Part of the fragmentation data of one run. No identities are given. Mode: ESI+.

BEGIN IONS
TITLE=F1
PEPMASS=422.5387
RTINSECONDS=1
131.001 912
149.012 999
167.022 553
297.486 166
307.496 133
317.496 230
348.501 136
376.509 148
END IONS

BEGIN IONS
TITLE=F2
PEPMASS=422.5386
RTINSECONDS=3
98.976 172
131.002 872
149.013 999
167.022 415
END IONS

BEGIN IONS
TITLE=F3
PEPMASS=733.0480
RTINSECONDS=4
115.037 109
131.001 436
149.012 404
150.016 60
167.021 184
377.017 413
386.026 75
602.028 154
603.018 61
622.028 999
623.032 143
641.011 53
641.510 58
644.009 612
697.975 59
END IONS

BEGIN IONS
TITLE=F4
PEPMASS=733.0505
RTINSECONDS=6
115.035 147
131.002 404
149.012 383
167.021 187
376.757 54
377.017 403
386.022 107
602.019 115
622.031 999
623.032 110
641.001 67
644.009 609
645.018 103
END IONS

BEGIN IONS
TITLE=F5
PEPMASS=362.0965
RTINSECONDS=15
185.042 249
203.052 999
204.057 35
END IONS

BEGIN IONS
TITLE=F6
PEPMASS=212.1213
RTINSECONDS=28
70.066 119
72.082 48
83.062 45
85.030 33
95.059 41
98.976 71
105.035 57
110.071 999
110.976 64
111.071 90
116.070 168
116.986 70
128.985 76
146.996 70
156.077 633
157.081 65
170.998 72
178.135 39
END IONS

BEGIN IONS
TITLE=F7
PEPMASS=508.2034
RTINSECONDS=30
120.080 860
121.084 73
131.047 20
149.059 65
166.086 999
167.089 100
END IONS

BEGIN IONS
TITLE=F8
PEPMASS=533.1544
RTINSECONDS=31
127.038 164
145.052 138
152.022 60
182.033 190
191.037 800
200.043 999
209.049 336
219.018 112
249.025 62
261.029 241
272.067 464
279.038 299
281.070 994
321.049 149
351.059 59
362.094 254
399.077 185
441.091 91
END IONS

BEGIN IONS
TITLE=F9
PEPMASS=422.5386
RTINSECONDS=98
131.000 253
149.013 999
167.022 157
183.152 183
211.128 173
217.120 442
314.174 376
END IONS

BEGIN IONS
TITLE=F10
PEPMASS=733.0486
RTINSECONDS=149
115.034 94
130.977 60
130.999 184
149.012 330
167.023 180
377.018 440
386.019 86
397.029 104
602.024 99
622.028 999
623.028 202
641.002 162
644.012 618
645.012 147
END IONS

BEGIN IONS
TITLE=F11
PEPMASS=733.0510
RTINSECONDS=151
114.068 75
131.000 181
149.010 350
167.022 102
377.018 384
602.020 135
622.026 999
623.032 164
644.006 458
645.013 119
END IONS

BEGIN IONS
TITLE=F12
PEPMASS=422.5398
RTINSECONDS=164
120.079 228
131.002 999
149.012 869
167.022 590
198.090 217
202.083 215
264.124 744
341.153 326
389.166 429
END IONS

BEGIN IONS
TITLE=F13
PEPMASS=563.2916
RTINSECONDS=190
176.107 109
178.122 437
194.116 135
236.128 345
254.139 240
272.149 999
273.150 173
289.190 167
290.158 231
317.188 122
349.211 652
350.214 108
377.206 198
396.183 109
449.240 451
450.244 122
509.261 337
510.257 178
END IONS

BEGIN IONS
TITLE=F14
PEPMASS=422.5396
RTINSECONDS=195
131.000 999
149.010 686
152.998 170
167.025 250
182.136 164
200.104 232
282.145 295
341.134 153
393.973 180
395.965 159
END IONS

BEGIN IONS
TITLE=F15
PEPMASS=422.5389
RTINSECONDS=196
100.991 157
131.002 999
149.011 872
167.022 482
200.103 202
213.123 234
393.972 170
414.959 169
END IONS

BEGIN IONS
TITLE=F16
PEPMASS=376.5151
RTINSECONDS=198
84.080 39
110.073 161
129.104 43
149.060 53
172.088 163
190.097 52
198.068 77
200.080 122
216.076 65
217.080 42
243.087 999
244.088 59
359.147 39
END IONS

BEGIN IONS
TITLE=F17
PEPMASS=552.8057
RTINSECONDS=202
130.051 145
147.076 317
148.078 78
179.118 147
209.130 251
227.100 76
228.120 57
244.130 999
245.130 161
246.133 108
291.171 73
306.186 57
322.197 57
337.106 63
419.268 185
420.268 56
449.276 85
450.284 71
END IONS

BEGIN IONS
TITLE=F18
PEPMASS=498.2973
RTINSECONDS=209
70.066 150
129.101 167
130.050 110
147.077 398
169.130 88
183.147 54
197.130 72
227.103 99
244.130 999
245.133 73
304.200 57
326.179 102
327.174 52
398.241 57
408.227 52
425.251 111
426.233 81
443.261 85
END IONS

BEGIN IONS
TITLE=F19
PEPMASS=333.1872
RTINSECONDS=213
84.044 40
84.081 39
86.097 45
105.034 172
110.071 306
120.081 114
129.099 138
131.002 64
149.011 85
149.059 999
150.064 152
166.060 29
176.121 47
181.063 29
187.031 33
226.118 36
239.150 29
263.137 75
END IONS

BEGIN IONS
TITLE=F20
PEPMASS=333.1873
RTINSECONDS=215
101.070 39
105.033 249
110.071 289
120.081 58
129.100 79
131.001 102
149.012 76
149.060 999
150.062 126
166.063 39
176.119 87
187.031 53
205.039 55
243.053 49
261.065 44
263.139 41
END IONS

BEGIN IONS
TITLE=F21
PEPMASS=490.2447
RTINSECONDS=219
70.064 156
110.072 310
151.006 149
155.093 157
159.090 213
169.018 301
187.027 650
205.038 999
217.118 410
235.115 156
266.121 183
296.162 173
299.080 538
314.170 174
363.176 188
455.186 222
473.212 252
473.708 170
END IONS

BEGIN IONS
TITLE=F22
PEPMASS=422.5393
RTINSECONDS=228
112.992 164
131.001 834
149.013 999
156.067 167
167.023 365
413.975 205
END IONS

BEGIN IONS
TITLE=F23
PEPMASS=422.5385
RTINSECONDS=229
131.000 744
149.012 999
167.021 418
205.039 221
230.101 138
393.978 118
END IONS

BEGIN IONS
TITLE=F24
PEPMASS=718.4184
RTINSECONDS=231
147.076 203
169.132 355
185.163 200
197.129 140
213.158 151
226.120 128
229.154 89
244.128 999
245.133 176
310.214 92
326.206 322
341.183 175
354.212 110
425.251 173
504.246 153
514.283 205
524.321 173
612.343 112
END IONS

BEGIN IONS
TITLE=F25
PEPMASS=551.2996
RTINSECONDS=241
86.097 85
141.105 106
155.117 324
183.112 120
195.113 64
200.140 952
201.141 76
215.140 157
228.135 172
229.155 654
230.156 74
272.152 70
326.208 999
327.208 186
389.204 85
437.735 264
438.236 192
438.735 63
END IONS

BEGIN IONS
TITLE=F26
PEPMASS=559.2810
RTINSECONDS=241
200.137 196
263.139 999
264.145 162
360.192 965
361.198 240
365.683 146
387.696 124
416.709 118
430.203 154
438.222 458
438.719 250
487.731 254
488.228 147
509.740 149
529.263 125
537.264 243
537.765 129
559.281 947
END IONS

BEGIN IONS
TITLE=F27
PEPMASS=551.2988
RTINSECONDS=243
86.097 38
141.100 83
155.116 76
183.114 78
195.115 52
200.140 515
201.119 32
201.142 42
215.137 59
228.131 73
229.155 622
230.154 66
326.208 999
327.209 69
338.106 34
389.713 34
437.736 107
438.233 58
END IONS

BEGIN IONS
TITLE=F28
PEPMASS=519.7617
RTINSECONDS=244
146.060 195
159.093 162
179.116 57
183.147 99
188.070 999
189.075 207
193.095 91
205.096 178
209.130 107
211.142 82
246.134 105
276.135 68
294.144 68
312.155 61
318.178 73
409.210 56
457.231 65
493.248 57
END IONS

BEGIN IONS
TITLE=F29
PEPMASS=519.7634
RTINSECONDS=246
146.060 91
159.094 93
183.149 52
188.070 350
279.206 108
305.169 53
337.104 999
338.108 297
340.135 53
END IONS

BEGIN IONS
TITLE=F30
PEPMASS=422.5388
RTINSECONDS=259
112.989 115
131.002 827
149.012 999
167.023 343
180.100 158
203.051 100
393.968 163
END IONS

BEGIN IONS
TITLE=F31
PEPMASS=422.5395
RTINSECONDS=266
112.992 101
131.001 999
146.095 113
149.011 766
167.023 639
287.083 131
307.986 121
331.958 138
377.028 109
393.973 287
END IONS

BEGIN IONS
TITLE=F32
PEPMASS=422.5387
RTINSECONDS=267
112.992 148
131.001 805
134.991 108
149.012 999
153.000 118
167.022 246
180.995 144
END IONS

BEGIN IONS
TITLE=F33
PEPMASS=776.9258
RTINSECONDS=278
197.129 105
209.090 107
230.116 321
245.113 999
246.112 144
296.198 214
331.163 176
342.183 114
395.268 127
427.277 107
455.266 214
472.295 101
583.323 505
626.350 135
707.405 197
708.406 106
725.418 242
726.418 147
END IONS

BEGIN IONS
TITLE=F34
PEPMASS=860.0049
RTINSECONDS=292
169.134 380
197.128 288
230.113 477
231.170 295
240.098 224
258.108 645
338.135 194
437.205 289
441.307 278
454.232 220
567.315 235
615.873 305
616.373 208
730.954 486
731.455 333
850.499 407
851.001 372
860.005 999
END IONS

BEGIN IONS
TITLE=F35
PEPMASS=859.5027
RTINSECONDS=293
169.133 645
197.128 454
211.144 272
230.114 681
231.170 390
240.097 351
258.108 757
310.213 298
437.205 368
441.307 390
615.871 355
616.372 311
730.952 596
731.455 437
850.498 442
850.997 431
851.501 298
859.503 999
END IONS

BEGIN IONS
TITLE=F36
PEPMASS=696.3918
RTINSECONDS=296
197.127 80
200.138 492
201.142 78
217.134 100
228.132 151
245.114 999
246.118 126
342.181 210
427.272 116
455.266 232
456.270 77
472.293 133
537.307 77
555.323 86
583.321 352
584.327 118
638.349 219
639.351 78
END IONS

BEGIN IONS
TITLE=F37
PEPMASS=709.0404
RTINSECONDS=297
70.066 94
141.101 93
155.117 124
183.115 180
183.149 198
200.139 999
201.141 117
211.143 127
228.137 137
230.111 89
245.115 146
600.649 86
600.984 220
632.999 631
633.332 778
633.669 403
634.003 171
634.330 100
END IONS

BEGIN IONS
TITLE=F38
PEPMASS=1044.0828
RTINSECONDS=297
245.113 999
246.116 99
342.180 98
355.162 74
356.147 41
373.172 77
455.268 105
472.291 57
555.330 43
583.323 357
584.324 127
638.352 42
827.428 382
828.431 212
829.432 52
865.478 65
1032.606 84
1033.611 50
END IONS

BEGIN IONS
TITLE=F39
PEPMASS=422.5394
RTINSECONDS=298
112.991 187
131.001 834
149.012 999
167.022 459
365.110 189
393.973 165
415.972 155
END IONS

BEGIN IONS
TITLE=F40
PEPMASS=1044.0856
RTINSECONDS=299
245.113 999
246.117 111
342.182 92
355.159 54
356.147 56
373.171 66
455.265 93
486.271 57
583.324 354
584.330 92
638.352 63
827.429 373
828.431 198
829.438 56
865.478 61
933.538 39
1032.610 112
1033.620 52
END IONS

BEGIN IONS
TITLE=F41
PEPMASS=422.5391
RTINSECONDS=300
82.981 138
98.976 114
131.001 999
132.006 146
149.013 977
167.021 483
180.991 134
393.968 199
END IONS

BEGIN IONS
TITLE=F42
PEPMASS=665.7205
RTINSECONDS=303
86.098 70
136.075 162
169.131 50
183.114 52
183.148 65
197.125 59
200.140 37
231.170 147
232.166 45
249.162 113
258.110 128
277.156 76
376.213 39
405.216 80
534.258 96
540.007 55
622.028 999
623.032 108
END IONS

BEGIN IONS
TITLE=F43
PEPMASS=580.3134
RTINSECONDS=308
70.066 219
86.098 502
118.087 351
169.133 999
195.076 185
197.128 234
231.170 383
338.134 217
424.213 455
478.235 182
499.242 267
500.287 336
507.259 196
527.771 227
576.282 218
END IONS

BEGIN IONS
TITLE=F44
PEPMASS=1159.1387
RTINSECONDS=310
227.102 286
249.126 76
326.171 339
455.265 89
475.222 999
476.225 230
477.223 91
583.323 362
584.327 126
603.280 120
638.352 101
865.480 109
908.487 83
1032.608 127
1033.614 82
1057.538 543
1058.543 314
1059.542 137
END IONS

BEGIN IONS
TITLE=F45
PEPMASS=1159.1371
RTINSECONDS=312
227.103 318
326.170 346
342.181 74
455.261 79
475.222 999
476.226 248
477.222 73
583.325 325
584.329 103
603.282 118
638.351 103
865.477 111
908.488 92
1032.612 117
1033.616 71
1057.538 556
1058.544 310
1059.541 124
END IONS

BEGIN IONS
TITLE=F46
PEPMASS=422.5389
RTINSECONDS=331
98.977 156
112.991 103
131.002 999
149.011 827
167.024 323
331.952 122
END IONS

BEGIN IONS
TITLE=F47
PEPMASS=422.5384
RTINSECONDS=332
58.960 153
100.994 175
112.990 173
131.002 642
149.010 999
167.023 474
353.960 177
393.967 142
END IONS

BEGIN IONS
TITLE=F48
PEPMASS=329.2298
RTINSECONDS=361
98.978 46
105.033 273
130.998 60
149.030 55
149.059 999
150.065 50
167.023 45
191.025 52
329.231 107
END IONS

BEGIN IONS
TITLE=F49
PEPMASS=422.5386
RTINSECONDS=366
112.991 139
131.001 869
149.010 999
167.022 412
393.973 134
END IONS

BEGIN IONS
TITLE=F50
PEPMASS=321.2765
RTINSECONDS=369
127.073 52
139.072 39
149.012 47
209.150 999
210.152 115
321.274 108
END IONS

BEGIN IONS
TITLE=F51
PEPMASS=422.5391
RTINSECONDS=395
98.972 215
112.991 278
131.001 999
149.013 827
167.022 477
168.026 134
169.021 112
180.988 168
203.048 159
331.960 151
365.107 174
377.027 112
391.987 120
393.973 154
END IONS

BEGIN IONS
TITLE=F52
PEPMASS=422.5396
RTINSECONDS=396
98.976 126
112.990 182
131.001 986
149.012 999
167.020 307
185.036 120
203.049 128
317.996 167
365.104 170
373.958 136
393.969 206
415.969 146
END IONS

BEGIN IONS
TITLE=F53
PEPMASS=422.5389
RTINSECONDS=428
98.977 148
105.036 107
112.991 181
131.000 999
149.011 835
153.001 142
167.022 432
185.045 153
203.047 131
289.935 129
317.991 155
365.108 231
393.964 138
END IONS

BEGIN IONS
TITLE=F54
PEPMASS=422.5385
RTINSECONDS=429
112.992 128
131.001 657
149.011 999
152.993 120
167.020 436
203.029 118
203.052 264
307.995 152
308.995 108
365.106 174
END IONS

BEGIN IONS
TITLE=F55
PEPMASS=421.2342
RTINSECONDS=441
98.976 187
112.992 181
130.999 725
146.984 215
149.012 999
167.020 572
221.053 233
321.146 391
365.103 263
373.970 242
419.178 599
421.233 546
END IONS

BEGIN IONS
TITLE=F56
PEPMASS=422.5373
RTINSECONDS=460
58.963 178
131.001 727
149.012 999
167.023 349
331.959 126
365.104 425
373.965 139
413.978 123
419.280 149
420.283 664
END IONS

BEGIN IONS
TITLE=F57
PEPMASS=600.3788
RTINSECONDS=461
177.109 43
261.026 54
279.040 61
283.263 88
291.044 51
333.190 47
362.097 45
365.104 89
597.365 86
600.376 999
END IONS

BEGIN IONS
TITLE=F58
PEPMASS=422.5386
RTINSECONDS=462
98.974 162
112.992 132
131.001 644
149.014 999
167.022 428
203.051 287
339.215 136
365.108 332
420.277 287
END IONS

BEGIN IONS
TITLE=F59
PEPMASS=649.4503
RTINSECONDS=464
133.085 17
261.028 12
279.047 11
337.051 14
337.105 282
338.106 43
509.379 10
649.450 999
END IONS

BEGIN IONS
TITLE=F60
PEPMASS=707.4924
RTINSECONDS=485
184.074 19
185.045 21
203.045 18
365.105 393
366.110 72
707.492 999
END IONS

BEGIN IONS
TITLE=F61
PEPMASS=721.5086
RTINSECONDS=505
365.104 26
721.507 999
END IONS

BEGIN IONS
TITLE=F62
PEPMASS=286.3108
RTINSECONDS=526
88.077 103
284.295 999
END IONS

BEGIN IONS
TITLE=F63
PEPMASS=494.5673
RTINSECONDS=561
203.053 44
365.105 173
494.564 999
END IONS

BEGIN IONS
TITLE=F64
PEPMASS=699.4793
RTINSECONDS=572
184.072 93
203.056 94
337.098 65
365.105 241
447.290 54
699.476 999
END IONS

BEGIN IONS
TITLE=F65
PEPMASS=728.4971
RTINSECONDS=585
337.105 999
338.107 138
339.112 50
365.104 225
728.493 720
END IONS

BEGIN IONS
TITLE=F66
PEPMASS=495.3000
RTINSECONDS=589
203.053 11
495.300 999
END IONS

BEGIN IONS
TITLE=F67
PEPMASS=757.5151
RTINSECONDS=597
184.073 100
337.105 45
365.036 45
365.104 186
621.421 47
755.450 67
757.519 999
END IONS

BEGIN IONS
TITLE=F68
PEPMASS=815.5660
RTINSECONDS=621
184.075 349
185.038 36
186.120 52
337.098 52
338.109 36
365.109 138
621.418 62
815.559 999
END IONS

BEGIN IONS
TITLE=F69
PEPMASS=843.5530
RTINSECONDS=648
200.119 42
337.108 144
365.106 382
366.110 38
417.244 53
533.331 44
649.406 60
820.538 43
841.581 42
843.558 999
END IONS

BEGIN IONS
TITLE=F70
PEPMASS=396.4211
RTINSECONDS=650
172.171 36
200.202 101
228.230 57
396.421 999
END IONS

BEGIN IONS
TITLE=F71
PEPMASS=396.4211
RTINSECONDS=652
172.169 79
284.302 51
396.419 999
END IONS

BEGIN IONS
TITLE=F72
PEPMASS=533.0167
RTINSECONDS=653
185.041 100
203.053 245
336.798 22
363.789 27
365.105 999
366.110 145
367.117 26
381.801 34
426.794 42
END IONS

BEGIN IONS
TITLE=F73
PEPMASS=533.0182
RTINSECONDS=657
185.042 114
203.053 254
336.802 29
365.106 999
366.110 172
367.113 22
426.794 33
471.803 21
531.381 24
END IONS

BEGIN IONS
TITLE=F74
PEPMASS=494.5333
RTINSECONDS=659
256.264 24
270.279 38
280.868 14
290.796 15
318.792 39
336.801 31
340.362 14
365.102 15
381.802 15
426.802 37
494.531 999
END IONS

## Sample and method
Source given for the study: food metagenome
Mass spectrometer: maXis
Material: yogurt drink
Method: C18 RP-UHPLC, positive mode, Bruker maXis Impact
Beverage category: milk
Extract: ethanol extraction
Project: GFOP beverage
